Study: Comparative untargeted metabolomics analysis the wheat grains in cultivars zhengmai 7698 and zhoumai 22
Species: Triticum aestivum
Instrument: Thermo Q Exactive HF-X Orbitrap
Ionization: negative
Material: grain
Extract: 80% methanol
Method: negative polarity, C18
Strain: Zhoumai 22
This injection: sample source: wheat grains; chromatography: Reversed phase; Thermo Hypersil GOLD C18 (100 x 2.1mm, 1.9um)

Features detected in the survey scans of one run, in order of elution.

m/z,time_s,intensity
501.1617,327,4.8e6
208.9838,327,4.7e6
590.2100,327,3.3e6
363.1666,327,3.1e6
227.0923,327,2.7e6
142.0652,327,2.6e6
554.1782,327,2.5e6
200.9974,327,2.4e6
611.2567,327,2.4e6
721.2374,327,2.4e6
759.2520,327,2.3e6
371.1345,327,2.2e6
115.0389,327,2.2e6
437.1433,327,2.1e6
467.1770,327,2.0e6
561.2195,327,1.8e6
268.0809,327,1.8e6
205.1230,327,1.7e6
210.0768,327,1.5e6
509.1308,327,1.5e6
371.0773,327,1.5e6
789.2611,327,1.3e6
579.2093,328,5.5e6
223.0194,328,3.0e6
465.1980,328,2.8e6
250.0720,328,2.6e6
443.1568,328,2.5e6
769.2224,328,1.7e6
529.0969,328,1.7e6
341.0667,328,1.6e6
1317.4075,328,1.5e6
667.2221,328,1.4e6
523.2197,328,1.4e6
336.1093,328,1.4e6
1347.4192,328,1.3e6
427.1974,328,9.0e6
281.1396,328,4.9e6
491.1932,328,4.2e6
473.2034,328,3.7e6
481.1382,328,3.4e6
537.1613,328,2.5e6
591.2321,328,2.1e6
267.0875,328,2.1e6
753.2259,328,2.0e6
733.1997,328,1.7e6
471.1871,328,1.5e6
537.1252,328,1.5e6
643.2005,328,1.5e6
402.1315,328,1.5e6
335.1352,328,1.5e6
367.1760,328,1.3e6
595.3344,328,1.3e6
521.2036,329,3.8e6
334.1510,329,3.2e6
503.1571,329,2.7e6
609.1475,329,2.7e6
433.2089,329,8.8e6
359.1502,329,3.2e6
479.1225,329,2.8e6
507.1508,329,2.4e6
531.2451,329,1.9e6
933.3063,329,1.9e6
377.0991,329,1.9e6
563.2120,329,1.3e6
442.2452,329,1.3e6
249.0616,330,7.0e6
267.0724,330,6.8e6
283.0860,330,3.6e6
775.2825,330,3.0e6
905.2345,330,2.6e6
357.1555,330,2.4e6
122.0317,330,2.2e6
407.2537,330,2.0e6
393.2761,330,1.8e6
693.2013,330,1.7e6
297.1012,330,1.4e6
637.1784,330,6.2e6
181.0502,330,4.3e6
845.2513,330,3.8e6
743.2564,330,3.6e6
479.2139,330,3.5e6
331.0211,330,3.5e6
817.2946,330,2.7e6
643.2400,330,2.6e6
239.0140,330,2.6e6
487.1051,330,2.0e6
511.1439,330,1.8e6
333.1095,330,1.8e6
449.1482,330,1.7e6
745.2718,330,1.5e6
611.3188,330,1.5e6
903.2965,330,1.3e6
241.0103,331,8.7e6
805.2938,331,6.3e6
161.0812,331,5.7e6
225.1130,331,4.2e6
241.1193,331,3.2e6
615.1703,331,2.7e6
307.1400,331,2.4e6
691.2348,331,2.3e6
